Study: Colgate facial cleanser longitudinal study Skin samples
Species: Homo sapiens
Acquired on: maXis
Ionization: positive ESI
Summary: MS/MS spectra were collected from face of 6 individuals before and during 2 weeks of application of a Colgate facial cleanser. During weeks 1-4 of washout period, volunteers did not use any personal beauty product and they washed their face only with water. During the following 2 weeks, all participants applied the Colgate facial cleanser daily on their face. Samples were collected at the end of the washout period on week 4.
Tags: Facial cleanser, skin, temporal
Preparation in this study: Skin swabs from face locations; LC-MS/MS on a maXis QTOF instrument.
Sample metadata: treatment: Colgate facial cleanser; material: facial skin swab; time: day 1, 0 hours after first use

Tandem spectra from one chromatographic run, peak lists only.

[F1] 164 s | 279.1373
279.1332:100 233.1319:40 261.1684:27 99.0454:27 246.1004:24 181.0492:24 225.1646:23 107.0820:21 138.0992:20 180.1178:19 207.0561:19 223.0722:19 212.0759:18 277.1172:15 207.1056:14 224.0325:14 244.1540:7 149.0229:6

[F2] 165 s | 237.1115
219.1013:100 192.1037:58 237.1136:34 189.0932:23 219.1438:22 176.0763:14 190.0919:13 193.1113:12 157.0624:12 120.0797:11 174.0654:11 166.0773:10 163.1129:9 200.0991:7 205.0805:7 147.0715:7 220.2556:3 219.2034:3

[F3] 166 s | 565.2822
565.2808:100 323.1463:55 299.0607:26 297.1364:21 169.0490:20 547.3414:19 325.1875:18 205.2299:18 244.1333:18 563.1839:18 167.0665:17 267.1533:16 337.1030:16 229.1224:16 133.0878:16 382.6875:15 247.0839:14 320.1367:14

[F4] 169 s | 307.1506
307.1472:100 305.1369:10 87.0410:5 93.0681:5 129.0908:5 139.0459:5 177.0908:4 291.1453:4 97.0629:4 252.1980:4 248.0871:4 305.2169:4 83.0482:4 265.1372:4 289.1791:3 102.0271:3 182.0577:3 291.1908:3

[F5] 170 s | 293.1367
293.1381:100 128.0723:42 139.0755:37 277.1227:37 275.1395:34 246.9699:32 165.0900:28 235.2097:27 275.1707:26 147.1084:25 162.0515:25 162.0678:25 175.1055:24 207.0548:24 259.1604:24 236.0865:23 221.1454:21 257.1556:21

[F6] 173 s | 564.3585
564.3524:100 547.3264:76 133.0849:59 307.1544:36 319.1126:29 129.0564:29 291.1562:26 115.0383:25 89.0561:22 219.1063:22 467.1032:22 279.1437:21 503.3214:21 476.1862:21 487.2917:21 321.1242:20 354.2126:20 520.1680:20

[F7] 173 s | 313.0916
151.0376:100 169.0452:71 149.0574:63 295.0766:52 295.1997:42 174.0690:41 235.1421:41 225.0934:37 311.1430:34 229.1214:33 257.1874:32 297.1434:30 194.0791:30 250.0799:29 156.0768:28 145.0462:27 146.0589:25 147.1149:24

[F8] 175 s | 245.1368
245.1353:100 189.1108:42 97.1003:14 209.1528:14 125.1039:13 209.1173:11 111.0428:10 227.1224:10 125.0871:9 184.1355:8 99.0430:7 169.1187:7 228.1389:7 191.1118:5

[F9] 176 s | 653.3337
653.3304:100 181.0490:41 337.1098:33 365.1598:33 367.2039:31 404.1434:22 268.1587:21 635.3790:20 267.1516:20 440.2607:20 369.2326:19 89.0606:18 310.1643:17 313.0932:17 387.1408:17 199.0569:16 229.1145:16 152.0352:15

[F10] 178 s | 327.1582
327.1627:100 137.0590:63 163.0741:50 325.1978:24 295.1377:24 133.0647:22 145.0643:14 125.0965:13 308.1570:12 190.9715:11 296.1371:10 292.2012:9 273.1851:8 175.0768:8 195.0957:8 235.1150:8 131.0464:8 283.1234:7

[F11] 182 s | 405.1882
167.0701:100 163.0786:55 193.0836:49 405.1925:45 387.1855:37 356.1615:21 177.0969:21 168.0835:21 217.0866:20 196.0643:19 164.0761:17 161.1020:15 156.0737:15 180.0711:15 355.1615:14 388.1677:14 315.1153:14 120.0820:14

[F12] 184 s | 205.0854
173.0612:100 190.0606:60 205.0880:57 191.0632:46 145.0645:34 86.0255:10 155.0635:9 174.0575:8 175.0621:8 161.0907:5

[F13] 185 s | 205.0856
173.0583:100 205.0827:59 190.0593:34 105.0329:11 189.1124:11 146.0675:9 165.0752:9 171.0482:9 162.0624:8 161.0953:8 145.0614:8 160.0520:7 171.0936:7 188.1320:6 175.0398:6 161.0608:4 172.0466:4

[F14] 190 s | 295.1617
295.1642:100 277.1594:26 279.1322:12 259.1692:11 180.0708:8 97.0664:8 133.1018:7 121.0431:7 293.1035:7 189.0738:6 257.1487:6 190.1656:6 169.9882:5 183.1043:5 187.1346:5 234.1194:5 237.1251:5 259.1485:5

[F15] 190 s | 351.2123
351.2101:100 236.1393:29 333.2070:21 349.1932:21 293.1719:20 223.1316:18 325.1974:18 129.0537:18 181.0946:17 332.2087:17 239.1453:17 207.0682:16 183.1075:15 164.1058:15 155.0922:14 315.1942:13 303.0972:12 291.1192:12

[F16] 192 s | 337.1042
337.1030:100 335.1819:63 95.0846:7 280.0840:6 279.1582:6 319.1490:6 235.0975:6 229.1206:6 97.0660:6 157.0820:5 289.1469:5 287.0762:5 244.0595:5 193.1163:4 171.1111:4 227.1225:4 187.1475:3 321.0277:3

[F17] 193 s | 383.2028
381.1887:100 383.2000:93 99.0405:32 89.0570:31 366.1892:29 233.1423:27 287.2336:27 163.0570:27 342.1546:25 309.1793:24 181.1005:23 292.1265:22 177.0534:21 273.2006:21 368.1794:21 174.0976:20 133.0849:19 173.0762:18

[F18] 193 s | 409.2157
409.2216:100 407.1950:30 161.1276:18 176.1037:15 376.2493:14 363.1715:14 230.1134:14 301.1015:13 390.1939:13 99.0377:13 373.2236:13 165.0785:12 213.1206:12 191.0670:11 289.1852:11 290.1666:11 302.2093:11 285.0482:11

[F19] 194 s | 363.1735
363.1784:100 327.1559:74 361.1604:31 309.2003:29 324.2256:27 162.0656:25 76.0392:23 265.1342:23 345.1775:21 244.1247:21 275.1628:21 136.1140:20 234.1435:20 137.0596:20 164.0868:20 133.0656:19 156.0528:18 181.0496:18

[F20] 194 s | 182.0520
159.9709:100 182.0548:87 97.9707:41 141.9573:34 163.1134:34 125.0588:26 171.0597:25 156.1402:20 165.0879:20 93.0673:18

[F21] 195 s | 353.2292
353.2266:100 351.1738:16 351.2139:11 335.2197:10 293.1996:4 203.0271:3 351.0932:3 99.0453:3 192.1047:3 255.1608:3 333.1629:3 172.0811:2 189.0879:2 337.1530:2 283.1463:2 336.2260:2 203.0680:2 266.0845:2

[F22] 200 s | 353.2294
353.2263:100 351.2133:36 351.1806:13 183.1007:11 237.1089:10 221.1521:7 336.1891:7 223.0372:6 192.1093:6 266.1713:5 227.0915:5 279.1242:5 121.0659:5 191.0671:5 212.1079:5 267.1094:5 243.2080:4 335.2568:4

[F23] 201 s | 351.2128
351.2122:100 333.1733:7 333.2222:6 349.1980:5 349.1719:5 335.2189:5 331.2285:4 237.1143:3 207.1324:3 177.1551:3 262.1383:3 211.1325:3 175.0771:3 218.0790:3 250.1552:3 241.0553:3 177.1063:3 153.0307:3

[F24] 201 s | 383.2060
381.2199:100 184.0694:27 115.0706:26 281.1291:15 175.0778:15 268.1397:13 164.0412:13 311.1503:13 223.0402:13 261.1570:13 282.2374:13 309.1742:12 267.1187:12 211.0839:12 177.0896:12 181.0451:12 213.0823:12 353.1329:12

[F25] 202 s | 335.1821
335.1787:100 333.1656:25 333.1993:15 302.1775:14 127.0398:11 169.0822:10 305.0962:10 167.0711:9 181.0507:9 299.1838:9 318.1809:9 243.0697:8 305.1814:8 176.0667:8 265.0795:8 153.0916:8 185.0985:8 208.0471:7

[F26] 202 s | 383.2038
381.2243:100 184.0702:63 163.1148:31 365.2030:29 383.2095:27 221.1487:25 215.0150:20 319.2081:20 331.2165:20 111.0823:19 347.1890:18 277.1807:18 181.0787:18 355.1057:18 280.1308:18 263.1295:17 349.2411:17 363.1865:17

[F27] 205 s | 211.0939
149.0581:100 211.0911:65 95.0838:37 153.0878:37 127.0880:33 134.1031:30 139.0762:28 96.0897:26 182.1308:26 201.0101:23 176.1122:23 150.1406:23 147.1102:21 162.0025:10 109.1090:5

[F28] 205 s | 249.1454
249.1414:100 182.0928:8 123.9690:7 186.1342:6 165.0542:6 95.0813:6 231.1750:6 203.0248:2

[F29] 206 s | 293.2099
275.1982:100 169.0515:36 224.1545:36 189.1618:34 191.1040:34 127.0780:33 159.0780:33 171.1179:33 158.1000:32 161.0804:32 82.9457:30 96.0867:30 153.0914:30 219.1389:30 161.0656:29 154.1312:28 185.1165:28 275.1668:27

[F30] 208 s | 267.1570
267.1557:100 249.1102:19 265.1407:15 192.1164:13 209.1180:13 185.1315:10 164.0820:9 191.1086:9 190.1339:8 179.1485:8 167.1128:7 231.1410:7 254.1602:6 249.1491:3

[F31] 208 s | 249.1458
249.1423:100 135.0790:19 123.0788:17 217.0854:17 104.0863:12 221.0256:11 115.1075:11 233.1498:10 185.0766:9 231.0911:4

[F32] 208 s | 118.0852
118.0846:100 87.0424:17

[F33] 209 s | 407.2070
405.1873:100 213.1606:78 223.0900:61 373.1980:60 327.2159:59 226.0697:58 253.1378:57 328.1985:56 349.1069:55 351.2558:55 171.0331:53 277.0862:50 309.1150:48 181.0501:47 249.1095:47 289.1018:46 357.2307:46 391.2026:46

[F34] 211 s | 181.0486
181.0475:100 164.0771:18 95.9736:15 105.0360:15 137.0962:10 109.0810:5

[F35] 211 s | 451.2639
451.2624:100 449.2386:38 251.1232:15 249.1523:11 259.1240:10 397.2700:9 165.0892:9 415.2036:9 393.1788:9 241.0941:8 139.0356:8 377.1626:8 374.2221:8 431.2482:8 433.2351:8 177.1100:7 167.1052:7 413.1956:7

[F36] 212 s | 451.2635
451.2662:100 449.2472:13 350.2051:12 449.2193:10 251.1290:9 225.0975:9 271.2179:8 192.1109:8 431.2279:7 334.1557:7 168.1067:7 221.1199:7 306.6708:6 133.0986:6 162.0766:6 435.2505:6 185.1293:6 314.1550:6

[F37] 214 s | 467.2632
467.2623:100 465.2425:61 351.1775:15 281.1451:12 291.1518:10 409.2367:10 251.1231:10 307.1317:10 452.2662:9 135.0814:9 465.2044:9 267.1149:9 127.0753:8 183.0998:8 321.1247:8 279.1193:8 195.0954:8 149.0953:7

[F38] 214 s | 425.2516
425.2488:100 83.0518:30 191.1037:28 423.2311:26 211.1327:17 177.0501:17 167.0701:16 269.1450:15 207.0950:14 390.2000:14 388.2110:14 415.1352:14 410.2487:13 423.2760:13 123.0472:13 185.1348:12 149.0948:12 244.0567:12

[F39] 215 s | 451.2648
451.2639:100 449.2478:21 335.1902:10 251.1266:8 435.2808:7 433.2327:5 167.0367:5 133.0773:4 175.0882:4 127.0741:4 313.0858:4 416.1225:4 295.1939:4 281.1167:4 193.1251:4 245.1312:3 265.1371:3 275.0762:3

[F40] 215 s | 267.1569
267.1535:100 171.1144:16 109.0670:15 191.0633:13 173.0605:12 185.1332:9 251.1592:9 165.0991:9 121.0704:8 223.1327:8 173.0954:7 230.1468:2

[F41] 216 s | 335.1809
176.0756:100 313.2034:73 131.0459:72 317.1766:66 175.0760:57 333.1226:55 172.1160:54 192.1012:53 95.0841:52 290.1798:50 153.0997:49 159.0767:47 319.1954:47 237.1913:45 259.1342:44 281.0698:44 290.0713:44 222.0831:43

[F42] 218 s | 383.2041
383.2054:100 381.2270:30 123.0413:28 381.1875:21 323.1878:21 381.1520:15 124.0505:15 222.1063:13 186.1127:12 121.1073:12 127.1098:12 248.0647:12 273.1844:12 163.1077:11 293.0821:11 329.2120:11 207.0729:11 266.1479:11

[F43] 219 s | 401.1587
383.1446:100 217.0856:98 401.1537:86 167.0693:83 143.1051:48 330.1082:46 323.1235:28 245.1452:28 205.0912:21 282.0898:20 399.2433:20 351.1151:17 163.0427:16 367.2021:16 384.1689:15 186.0826:15 219.1705:15 123.0753:15

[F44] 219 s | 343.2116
163.0739:100 155.1071:47 309.2056:39 325.1968:39 343.2105:33 181.0440:25 269.1758:22 108.0543:22 184.1692:22 324.1781:21 251.1705:21 137.1037:20 163.1079:19 292.1293:19 201.1094:18 127.0405:18 327.2129:18 111.0793:17

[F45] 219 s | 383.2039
383.2060:100 381.1956:55 381.2361:37 203.1010:21 169.0853:20 365.1912:19 219.1312:19 220.0798:18 323.1141:18 367.2419:17 268.1204:17 123.0397:16 209.0773:16 235.1108:15 205.1542:15 312.1951:15 253.1884:14 266.1336:14

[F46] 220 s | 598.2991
184.0724:100 598.3000:91 595.3472:17 167.0748:15 220.0890:10 369.2181:9 252.1741:8 266.0995:8 351.2092:8 578.2416:8 187.1621:8 241.0875:8 418.1490:8 97.0586:8 282.0871:8 395.2069:7 435.1992:7 272.0703:7

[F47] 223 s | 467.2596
467.2604:100 465.2439:37 265.1427:25 448.2630:12 365.1931:11 267.1046:11 251.1270:11 221.1406:10 165.1312:10 177.1186:10 186.0269:10 195.0957:10 208.0988:9 259.2084:9 349.1986:9 219.1027:9 119.0805:9 295.1467:9

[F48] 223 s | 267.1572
267.1555:100 105.0286:19 151.0722:17 152.1094:17 161.1269:14 251.1330:14 189.0873:13 250.1483:13 175.1073:13 209.1156:12 249.1879:12 199.1086:11 249.1475:11 162.0983:10 220.0974:9 173.1292:6 265.2412:6 181.1149:5

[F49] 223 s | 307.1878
290.2112:100 291.1939:77 305.1676:61 131.0486:60 305.1298:60 262.1451:55 286.0740:53 189.1232:52 152.1160:49 189.0917:46 109.0640:42 273.1788:42 203.1028:40 160.0864:40 167.1018:40 179.1269:39 272.1403:36 207.1678:35

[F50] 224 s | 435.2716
435.2714:100 433.2331:33 233.0804:17 351.6686:17 249.0822:15 227.1349:13 192.0708:12 287.1704:12 433.1563:12 177.0887:11 294.0767:11 317.2263:11 237.0756:10 198.1119:10 418.2641:10 221.1200:10 293.0022:9 156.1040:9

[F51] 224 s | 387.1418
385.2256:100 351.1301:88 277.0801:84 239.0628:81 281.0731:81 307.2268:78 371.1439:77 369.1262:75 232.0496:73 125.0952:68 299.2032:68 349.2324:66 333.2351:65 123.0808:64 387.1469:64 127.0706:62 247.0899:61 349.1965:61

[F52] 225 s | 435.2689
435.2639:100 433.2182:23 235.1011:15 205.0853:14 181.0459:13 197.1395:13 377.2249:12 211.0956:10 183.0966:10 358.2247:10 333.1774:10 433.1858:10 201.1271:9 417.2469:9 173.1363:9 178.0656:9 259.1454:9 418.2685:9

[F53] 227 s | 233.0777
233.0751:100 155.1073:24 217.1365:15 173.1183:10 197.1117:10 187.0955:10 153.0892:9

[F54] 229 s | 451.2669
451.2654:100 449.2491:39 335.1783:10 183.0984:8 125.0999:8 275.1817:8 433.2084:7 345.1167:7 207.0751:7 418.2654:6 431.2190:6 393.2275:6 143.1066:6 161.0883:6 193.1217:6 448.2179:6 317.0768:6 351.2189:6

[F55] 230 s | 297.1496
279.1359:100 237.0917:64 223.0675:51 277.2157:49 99.0789:44 245.1447:43 211.0717:43 263.1676:39 261.1310:35 257.2441:34 217.0963:33 147.1140:32 209.0929:31 165.1268:30 210.0876:29 225.1437:29 295.1632:29 252.1172:28

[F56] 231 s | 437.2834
437.2849:100 435.2677:26 435.2377:17 181.0836:5 421.2369:4 313.2255:4 104.0599:4 99.0523:4 419.2295:4 97.0676:3 96.0861:3 399.2331:3 99.0359:3 123.1152:3 284.0928:3 400.2007:3 159.1137:3 201.1346:3

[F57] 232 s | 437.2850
437.2845:100 435.2720:21 225.1078:7 167.1086:4 377.2192:4 402.2611:4 159.1126:4 374.2006:3 221.1483:3 131.0917:3 237.1145:3 181.0814:3 253.1367:3 289.1734:3 209.0701:3 319.1573:3 129.0684:3 395.2266:3

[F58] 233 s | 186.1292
125.0943:100 163.1127:94 111.0784:67 97.1028:50 107.0816:39 181.1213:36 85.0611:29 181.9488:24 144.9595:23 157.1245:22 127.0941:22 139.0685:22 167.1036:22 75.0228:21 91.0534:20

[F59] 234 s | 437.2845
437.2848:100 435.2649:55 435.2315:35 187.1151:9 419.2498:9 210.0853:9 417.2452:7 389.2338:7 207.1018:6 235.1270:6 231.1237:6 133.0878:6 139.1182:6 431.1160:6 209.1219:5 233.0807:5 231.1009:5 290.0370:5

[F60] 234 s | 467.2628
467.2632:100 465.2447:70 251.1222:36 251.1559:22 431.2341:14 449.2139:14 123.0858:13 349.1585:13 448.2568:13 206.0761:12 207.1057:11 408.2166:11 351.1473:11 95.0829:10 163.1509:10 309.1695:10 307.1264:9 205.1518:9
